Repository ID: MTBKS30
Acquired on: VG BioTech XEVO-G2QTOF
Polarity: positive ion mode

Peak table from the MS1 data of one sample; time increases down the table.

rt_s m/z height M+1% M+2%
70 129.015 3.2e2 - -
70 356.156 2.0e2 - -
70 131.032 1.9e2 - -
70 96.960 1.2e2 - -
70 277.026 2.2e2 - -
70 128.950 3.0e2 - -
70 113.964 2.2e2 - -
70 284.132 2.0e2 - -
70 172.094 1.7e2 - -
70 138.057 1.4e2 - -
71 174.079 1.6e2 - -
71 104.107 1.2e2 - -
71 143.031 2.5e2 - -
71 115.041 2.1e2 - -
71 277.969 2.0e2 - -
72 381.075 2.9e2 - -
72 72.080 2.3e2 - -
73 277.934 2.1e2 - -
73 147.078 1.4e2 - -
73 119.088 1.2e2 - -
73 130.967 3.0e2 - -
73 136.061 1.7e2 - -
73 210.929 1.5e2 - -
74 111.005 2.7e2 - -
74 186.955 1.8e2 - -
74 160.102 1.4e2 - -
74 140.998 1.1e2 - -
75 210.924 1.3e2 - -
75 219.103 1.3e2 - -
75 270.120 1.0e2 - -
75 146.092 1.1e2 - -
75 130.086 2.7e2 - -
75 205.948 1.9e2 - -
75 242.985 1.1e2 - -
76 148.058 1.8e2 - -
76 219.094 1.7e2 - -
76 186.997 1.4e2 - -
76 451.988 1.2e2 - -
76 186.111 1.1e2 - -
76 101.023 2.0e2 - -
76 393.993 1.7e2 - -
76 284.138 1.7e2 - -
76 171.031 1.6e2 - -
76 146.116 1.5e2 - -
76 168.988 1.5e2 - -
76 201.957 3.0e2 - -
76 153.128 1.2e2 - -
76 161.044 1.1e2 - -
77 160.097 2.2e2 - -
77 305.022 1.3e2 - -
77 134.042 1.3e2 - -
77 141.017 1.1e2 - -
77 160.061 3.3e2 - -
77 143.035 2.4e2 - -
77 128.105 1.8e2 - -
77 143.956 1.4e2 - -
77 307.083 1.4e2 - -
78 140.004 1.3e2 - -
79 381.076 2.0e2 - -
79 343.906 1.3e2 - -
79 335.971 1.7e2 - -
80 291.953 3.6e2 22 -
80 142.122 1.9e2 - -
80 180.047 1.5e2 - -
80 439.992 1.2e2 - -
81 104.053 3.2e2 - -
81 287.980 2.5e2 - -
81 251.069 2.5e2 - -
81 394.985 2.3e2 - -
81 172.979 1.8e2 - -
81 346.048 1.7e2 - -
81 98.987 1.6e2 - -
82 180.053 2.2e2 - -
82 435.974 1.3e2 - -
82 143.031 1.3e2 - -
82 215.017 1.2e2 - -
83 307.087 1.2e2 - -
83 181.048 1.2e2 - -
83 290.084 1.2e2 - -
83 509.045 1.1e2 - -
83 291.062 1.1e2 - -
84 482.105 1.0e2 - -
85 150.062 1.8e2 - -
85 162.079 1.5e2 - -
85 143.950 1.7e2 - -
86 143.961 1.2e2 - -
87 143.955 1.2e2 - -
87 137.058 1.2e2 - -
88 68.995 1.7e2 - -
88 264.961 1.6e2 - -
88 391.987 1.6e2 - -
88 115.042 1.1e2 - -
90 144.101 1.2e2 - -
90 215.018 3.0e2 - -
90 245.946 1.7e2 - -
90 210.061 1.6e2 - -
90 492.901 1.2e2 - -
91 193.033 1.6e2 - -
91 120.064 1.4e2 - -
91 187.986 1.1e2 - -
91 420.978 1.1e2 - -
92 164.072 1.9e2 - -
92 242.987 1.8e2 - -
92 166.084 1.2e2 - -
93 332.566 2.2e2 - -
93 212.010 1.7e2 - -
93 381.082 1.3e2 - -
93 245.950 1.0e2 - -
93 332.558 2.6e2 - -
93 190.074 1.5e2 - -
93 114.056 1.2e2 - -
93 84.044 1.4e2 - -
94 428.042 1.9e2 - -
94 263.953 3.4e2 - -
94 206.012 1.2e2 - -
94 251.140 1.0e2 - -
95 263.960 2.8e2 - -
95 242.983 1.6e2 - -
95 664.110 1.3e2 - -
95 127.039 1.8e2 - -
96 164.076 1.6e2 - -
96 381.072 1.6e2 - -
96 159.963 1.2e2 - -
96 120.067 1.4e2 - -
96 147.930 1.2e2 - -
98 128.953 2.5e2 - -
98 98.983 2.3e2 - -
98 160.099 1.5e2 - -
98 189.041 1.4e2 - -
98 144.066 1.6e2 - -
99 131.054 1.2e2 - -
99 332.561 2.0e2 - -
99 215.016 1.6e2 - -
99 147.074 1.1e2 - -
99 135.945 1.4e2 - -
99 114.055 1.6e2 - -
99 149.929 1.5e2 - -
100 186.962 1.6e2 - -
100 284.139 1.7e2 - -
100 223.067 1.0e2 - -
100 123.054 1.6e2 - -
100 189.046 1.1e2 - -
100 307.084 1.0e2 - -
100 230.991 2.2e2 - -
100 241.153 1.4e2 - -
100 381.078 1.8e2 - -
100 127.040 1.7e2 - -
101 291.952 2.8e2 - -
101 113.963 2.2e2 - -
101 143.959 1.9e2 - -
101 182.986 1.6e2 - -
101 428.037 1.1e2 - -
101 171.989 1.0e2 - -
101 96.961 1.2e2 - -
101 228.971 1.2e2 - -
102 159.968 2.0e2 - -
102 135.947 1.4e2 - -
102 186.958 1.2e2 - -
102 202.955 2.5e2 - -
102 186.954 2.3e2 - -
102 277.036 2.1e2 - -
102 98.985 1.3e2 - -
102 123.055 2.0e2 - -
103 287.983 1.5e2 - -
103 263.965 1.3e2 - -
103 102.055 1.6e2 - -
103 189.041 1.6e2 - -
103 175.021 1.4e2 - -
103 160.097 1.3e2 - -
103 113.964 2.3e2 - -
103 136.078 1.9e2 - -
103 127.039 1.5e2 - -
103 149.932 1.3e2 - -
103 115.038 1.2e2 - -
103 140.996 1.2e2 - -
104 186.962 1.5e2 - -
104 175.027 1.2e2 - -
104 147.933 1.1e2 - -
105 307.081 1.7e2 - -
105 228.027 1.3e2 - -
105 176.096 1.1e2 - -
105 147.041 1.6e2 - -
105 186.952 1.2e2 - -
105 189.956 1.1e2 - -
105 230.985 2.7e2 - -
105 182.987 2.2e2 - -
105 408.004 1.4e2 - -
105 263.957 1.1e2 - -
105 119.048 1.0e2 - -
106 277.031 2.1e2 - -
106 123.054 2.0e2 - -
106 147.047 1.4e2 - -
106 207.965 1.1e2 - -
106 319.981 1.3e2 - -
106 168.983 1.1e2 - -
107 213.979 3.0e2 - -
107 277.074 1.7e2 - -
107 170.065 1.3e2 - -
107 123.043 1.7e2 - -
107 217.948 1.3e2 - -
109 111.020 1.6e2 - -
109 199.988 1.1e2 - -
110 184.984 1.5e2 - -
110 111.017 1.3e2 - -
110 291.943 1.1e2 - -
110 171.993 1.6e2 - -
111 308.197 1.7e2 - -
111 147.031 1.5e2 - -
111 87.099 1.3e2 - -
111 169.973 1.8e2 - -
111 613.151 1.4e2 - -
111 322.111 1.4e2 - -
111 241.155 2.5e2 - -
111 176.033 1.7e2 - -
111 281.112 1.5e2 - -
111 310.059 1.2e2 - -
111 355.073 1.2e2 - -
112 182.981 1.7e2 - -
112 146.166 1.4e2 - -
112 245.024 1.4e2 - -
112 176.039 2.4e2 - -
113 113.963 1.6e2 - -
113 182.079 1.2e2 - -
113 110.022 1.1e2 - -
114 186.955 2.1e2 - -
114 232.096 1.2e2 - -
114 249.121 1.1e2 - -
114 182.985 2.5e2 - -
115 308.088 3.3e2 - -
115 130.045 1.5e2 - -
115 232.103 1.3e2 - -
115 152.063 2.3e2 - -
115 405.095 1.2e2 - -
115 202.180 2.2e2 - -
115 137.045 1.8e2 - -
116 169.979 1.8e2 - -
116 186.959 2.8e2 - -
116 186.075 2.6e2 - -
116 241.157 2.0e2 - -
116 158.001 1.6e2 - -
116 200.160 1.5e2 - -
116 127.040 1.5e2 - -
116 251.140 1.1e2 - -
118 125.065 3.4e2 - -
118 325.142 2.7e2 - -
118 111.023 1.6e2 - -
118 147.931 1.3e2 - -
118 139.005 1.2e2 - -
118 325.135 2.1e2 - -
118 156.966 1.1e2 - -
118 130.052 1.8e2 - -
118 160.098 1.6e2 - -
118 169.974 1.2e2 - -
118 130.048 2.2e2 - -
118 111.019 2.1e2 - -
118 292.049 1.0e2 - -
119 307.078 2.9e2 - -
119 241.154 1.9e2 - -
119 153.130 1.3e2 - -
119 291.090 1.3e2 - -
119 307.086 2.9e2 - -
119 110.020 2.5e2 - -
119 186.959 2.2e2 - -
119 259.075 1.2e2 - -
119 120.081 1.7e2 - -
120 148.059 1.6e2 - -
120 111.022 1.6e2 - -
120 302.091 1.2e2 - -
120 98.983 1.3e2 - -
120 89.506 1.1e2 - -
120 292.053 1.1e2 - -
120 139.003 1.6e2 - -
120 112.019 1.3e2 - -
120 307.587 1.1e2 - -
120 186.955 3.1e2 - -
120 163.037 2.9e2 - -
120 221.092 1.6e2 - -
121 148.056 1.4e2 - -
121 230.103 2.7e2 - -
121 203.083 2.7e2 - -
121 125.066 2.5e2 - -
121 199.988 1.8e2 - -
121 175.088 1.6e2 - -
121 138.999 1.4e2 - -
121 232.098 1.3e2 - -
121 308.081 2.4e2 - -
121 154.992 1.2e2 - -
122 111.020 2.3e2 - -
122 249.123 1.8e2 - -
122 159.965 1.8e2 - -
122 171.989 1.7e2 - -
122 212.091 3.3e2 - -
123 371.149 2.7e2 - -
123 481.095 1.2e2 - -
123 371.145 1.3e2 - -
123 306.097 3.6e2 - -
123 158.000 1.4e2 - -
124 307.079 1.5e2 - -
124 172.058 1.3e2 - -
124 141.984 1.2e2 - -
124 303.084 1.4e2 - -
124 153.138 1.1e2 - -
124 169.983 1.1e2 - -
125 149.931 1.6e2 - -
125 291.084 1.1e2 - -
125 141.951 1.9e2 - -
125 111.017 1.6e2 - -
125 148.062 1.1e2 - -
125 111.020 2.0e2 - -
125 303.090 1.3e2 - -
126 96.959 1.4e2 - -
126 232.099 1.1e2 - -
126 182.985 2.2e2 - -
126 603.224 1.6e2 - -
126 151.071 1.7e2 - -
126 120.085 1.7e2 - -
126 147.929 1.0e2 - -
128 271.074 3.4e2 - -
128 154.988 1.1e2 - -
129 308.085 1.8e2 - -
129 489.213 1.7e2 - -
130 370.245 1.9e2 - -
130 110.020 1.8e2 - -
130 634.239 1.4e2 - -
130 169.974 2.2e2 - -
130 350.591 1.4e2 - -
130 411.069 3.0e2 - -
130 148.063 1.8e2 - -
130 328.195 1.2e2 - -
131 139.041 1.9e2 - -
131 356.111 1.1e2 - -
131 110.017 1.5e2 - -
131 149.929 1.3e2 - -
132 111.022 2.6e2 - -
132 130.051 1.9e2 - -
132 193.069 1.6e2 - -
132 164.041 1.5e2 - -
133 156.963 1.2e2 - -
133 173.038 1.2e2 - -
133 232.098 3.5e2 - -
133 247.131 1.5e2 - -
133 153.139 1.5e2 - -
133 322.212 2.1e2 - -
133 247.127 1.5e2 - -
134 394.039 1.6e2 - -
134 125.565 1.3e2 - -
134 138.056 2.0e2 - -
134 307.089 1.2e2 - -
134 427.203 1.5e2 - -
134 193.071 1.3e2 - -
135 147.934 1.9e2 - -
137 103.052 2.0e2 - -
137 154.992 1.6e2 - -
137 147.929 1.3e2 - -
138 209.091 1.6e2 - -
138 107.049 1.5e2 - -
138 153.126 1.1e2 - -
138 237.086 2.1e2 - -
138 587.231 1.5e2 - -
139 308.091 1.8e2 - -
139 190.146 1.3e2 - -
139 112.017 1.1e2 - -
140 111.018 3.0e2 - -
140 202.954 2.7e2 - -
140 129.055 1.3e2 - -
140 188.038 2.9e2 - -
141 418.166 2.0e2 - -
141 182.959 1.5e2 - -
141 277.599 1.7e2 57 -
141 270.092 1.3e2 - -
141 126.037 2.4e2 - -
141 241.091 2.2e2 - -
141 110.018 2.2e2 - -
141 484.202 1.3e2 - -
141 199.989 1.2e2 - -
141 182.986 2.9e2 - -
141 130.052 2.3e2 - -
141 184.988 1.2e2 - -
141 279.602 1.1e2 - -
141 202.946 2.9e2 - -
141 233.077 1.4e2 - -
142 130.049 3.1e2 - -
142 308.088 1.2e2 - -
142 158.081 1.5e2 - -
142 427.167 1.2e2 - -
142 606.243 3.0e2 - -
142 89.506 1.1e2 - -
143 128.953 2.3e2 - -
143 384.129 1.5e2 - -
143 202.952 3.2e2 - -
143 171.992 2.6e2 - -
143 159.964 2.1e2 - -
143 199.986 1.8e2 - -
143 227.104 1.8e2 - -
143 384.112 1.4e2 - -
143 148.063 1.4e2 - -
143 619.260 1.3e2 - -
143 279.131 1.8e2 - -
143 153.091 1.1e2 - -
144 129.018 1.0e2 - -
